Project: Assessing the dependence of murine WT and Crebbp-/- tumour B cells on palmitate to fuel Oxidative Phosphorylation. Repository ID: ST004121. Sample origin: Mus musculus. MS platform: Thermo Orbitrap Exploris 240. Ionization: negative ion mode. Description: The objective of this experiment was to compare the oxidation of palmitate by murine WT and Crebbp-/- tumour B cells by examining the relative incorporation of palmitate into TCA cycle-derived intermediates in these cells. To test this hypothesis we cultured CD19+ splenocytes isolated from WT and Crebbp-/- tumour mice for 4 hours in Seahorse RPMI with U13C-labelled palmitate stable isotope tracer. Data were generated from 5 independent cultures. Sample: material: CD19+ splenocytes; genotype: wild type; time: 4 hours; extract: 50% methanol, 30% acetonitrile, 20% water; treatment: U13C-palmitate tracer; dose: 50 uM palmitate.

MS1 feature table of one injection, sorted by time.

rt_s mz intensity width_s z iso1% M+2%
934 580.694 1.7e5 11 - - -
934 520.730 1.6e5 15 - - -
934 172.917 1.2e5 34 - - -
934 172.926 1.1e5 9 - - -
934 119.002 1.1e5 12 - - -
934 416.764 9.5e4 11 - - -
934 702.632 9.2e4 11 - - -
934 460.753 7.3e4 10 - - -
934 658.668 6.9e4 7 - - -
934 558.712 6.9e4 10 - - -
934 764.632 5.8e4 10 - - -
934 254.872 5.1e4 9 - - -
934 598.666 5.1e4 7 - - -
934 196.906 5.1e4 10 - - -
934 620.713 4.9e4 10 - - -
934 603.707 4.6e4 11 - - -
934 238.898 4.3e4 11 - - -
934 266.011 4.1e4 33 - - -
934 614.698 3.8e4 10 - - -
934 116.962 3.8e4 13 - - -
934 554.728 3.8e4 11 - - -
934 544.736 3.8e4 11 - - -
934 726.675 3.8e4 13 - - -
934 714.655 3.7e4 7 - - -
934 615.697 3.6e4 8 - - -
935 358.799 7.3e5 12 1 4 26
935 292.828 3.8e5 10 - - -
935 336.817 3.4e5 10 - - -
935 496.712 2.3e5 10 - - -
935 420.800 1.8e5 11 - - -
935 602.676 1.7e5 13 - - -
935 458.756 1.6e5 10 - - -
935 400.790 1.6e5 16 - - -
935 141.974 1.4e5 12 - - -
935 338.815 1.1e5 9 - - -
935 618.650 1.1e5 9 - - -
935 536.704 9.3e4 10 - - -
935 596.668 9.0e4 9 - - -
935 322.842 8.3e4 11 - - -
935 376.771 8.3e4 8 - - -
935 298.862 7.4e4 10 - - -
935 680.651 7.3e4 9 - - -
935 824.571 6.5e4 11 - - -
935 430.740 6.3e4 9 - - -
935 740.588 6.2e4 10 - - -
935 604.706 5.9e4 8 - - -
935 718.606 5.6e4 7 - - -
935 422.798 5.6e4 10 - - -
935 848.551 5.4e4 12 - - -
935 622.686 5.4e4 7 - - -
935 704.631 5.4e4 10 - - -
935 438.772 5.2e4 9 - - -
935 536.730 4.8e4 8 - - -
935 620.648 4.6e4 9 - - -
935 503.751 4.4e4 12 - - -
935 538.702 4.2e4 9 - - -
935 742.586 3.9e4 8 - - -
935 493.759 3.8e4 5 - - -
935 611.694 3.7e4 7 - - -
935 842.543 3.7e4 8 - - -
935 880.499 3.7e4 7 - - -
935 672.663 3.6e4 6 - - -
935 570.702 3.6e4 7 - - -
936 414.766 3.0e5 11 - - -
936 374.773 2.0e5 9 - - -
936 436.774 1.4e5 10 - - -
936 294.826 1.2e5 10 - - -
936 642.695 1.0e5 10 - - -
936 664.677 1.0e5 12 - - -
936 520.756 7.9e4 12 - - -
936 582.692 7.1e4 11 - - -
936 474.730 6.4e4 7 - - -
936 786.615 6.0e4 11 - - -
936 666.675 5.4e4 7 - - -
936 512.685 4.8e4 8 - - -
936 840.544 4.8e4 8 - - -
936 604.739 4.8e4 10 - - -
936 569.703 4.4e4 6 - - -
936 222.891 4.4e4 12 - - -
936 682.649 4.2e4 7 - - -
936 878.500 3.8e4 9 - - -
936 706.667 3.7e4 10 - - -
936 562.715 3.7e4 9 - - -
937 542.738 9.6e4 13 - - -
937 498.709 9.4e4 10 - - -
937 561.716 4.9e4 8 - - -
937 802.588 4.9e4 11 - - -
937 398.818 3.9e4 12 - - -
938 553.729 5.7e4 12 - - -
938 254.863 5.2e4 29 - - -
938 826.569 4.5e4 9 - - -
938 623.684 3.8e4 5 - - -
939 442.782 1.6e5 16 - - -
943 71.014 7.1e4 26 - - -
943 115.004 5.5e4 7 - - -
943 676.692 4.4e4 11 - - -
943 376.801 4.1e4 27 - - -
943 298.877 3.6e4 28 - - -
944 256.864 4.1e4 19 - - -
944 434.813 3.8e4 13 - - -
945 554.754 1.1e5 11 - - -
945 442.773 5.3e4 17 - - -
945 594.747 4.6e4 8 - - -
945 516.799 3.8e4 10 - - -
945 379.833 3.7e4 10 - - -
945 498.763 3.6e4 8 - - -
946 162.960 2.3e5 8 - - -
946 472.808 1.1e5 12 - - -
946 538.780 6.5e4 12 - - -
946 490.778 3.9e4 10 - - -
947 310.878 4.0e5 22 1 4 8
947 432.816 3.2e5 14 - - -
947 482.765 3.9e4 14 - - -
947 424.829 3.7e4 12 - - -
948 426.799 9.3e4 16 - - -
948 360.827 8.5e4 20 - - -
948 456.834 6.0e4 13 - - -
948 429.807 3.8e4 10 - - -
949 162.960 2.8e5 4 - - -
949 350.870 2.3e5 21 - - -
949 296.856 4.2e4 21 - - -
950 416.842 1.7e5 21 - - -
950 410.825 7.4e4 27 - - -
950 282.903 5.6e4 22 - - -
950 466.791 5.2e4 18 - - -
950 362.828 4.0e4 19 - - -
950 409.931 3.6e4 20 - - -
951 280.882 5.6e4 27 - - -
951 216.931 4.1e4 25 - - -
952 115.004 5.7e4 13 - - -
952 393.957 5.4e4 25 - - -
952 450.817 4.7e4 23 - - -
953 194.952 5.6e4 8 - - -
954 74.025 1.2e5 6 - - -
955 278.881 1.0e5 31 - - -
955 327.985 7.0e4 29 - - -
956 344.853 1.1e5 27 - - -
957 94.993 3.9e5 40 - - -
957 238.889 1.6e5 31 - - -
958 240.890 6.9e4 28 - - -
958 174.918 4.4e4 29 - - -
960 80.965 6.7e5 9 - - -
960 116.929 1.6e5 16 - - -
960 120.972 6.6e4 226 - - -
962 228.932 5.0e5 39 - - -
962 162.960 4.1e5 38 - - -
962 188.939 2.9e5 39 - - -
962 117.929 2.5e5 4 - - -
962 195.906 2.5e5 4 - - -
962 334.896 2.2e5 4 - - -
962 294.904 1.8e5 22 - - -
962 400.868 1.5e5 4 - - -
962 268.924 7.6e4 34 - - -
962 118.918 7.5e4 4 - - -
962 272.883 7.1e4 4 - - -
962 312.914 5.8e4 7 - - -
962 103.999 5.5e4 195 - - -
962 440.860 4.9e4 4 - - -
965 94.993 4.0e5 11 - - -
968 90.971 4.0e5 36 - - -
971 80.965 6.9e5 19 - - -
971 117.929 1.8e5 4 - - -
971 195.906 1.7e5 4 - - -
971 224.916 8.4e4 80 - - -
971 114.934 7.3e4 6 - - -
971 192.911 4.8e4 13 - - -
971 266.929 4.6e4 63 - - -
971 118.918 4.4e4 4 - - -
971 394.851 4.1e4 57 - - -
972 74.025 1.3e5 15 - - -
973 262.907 1.7e5 156 - - -
973 158.944 6.5e4 85 - - -
973 180.958 4.2e4 183 - - -
975 96.970 4.5e5 14 - - -
976 200.957 6.7e4 97 - - -
977 73.030 4.0e5 13 - - -
978 78.959 6.8e4 203 - - -
978 264.908 4.6e4 58 - - -
979 328.879 1.1e5 96 - - -
979 234.945 5.9e4 133 - - -
979 377.983 5.7e4 77 - - -
979 272.883 5.4e4 4 - - -
980 294.912 6.7e4 136 - - -
982 74.025 1.2e5 9 - - -
983 134.986 4.1e4 190 - - -
985 90.971 4.5e5 17 - - -
985 94.993 4.3e5 17 - - -
986 280.873 5.3e4 99 - - -
988 195.906 1.8e5 4 - - -
988 117.929 1.2e5 4 - - -
988 272.883 7.2e4 5 - - -
988 114.934 5.7e4 7 - - -
990 90.971 4.8e5 9 - - -
990 222.915 2.4e5 205 - - -
990 74.025 1.2e5 8 - - -
992 172.958 4.1e5 128 - - -
992 192.920 7.0e4 184 - - -
993 80.965 6.9e5 11 - - -
994 376.860 3.9e4 87 - - -
995 74.025 1.2e5 5 - - -
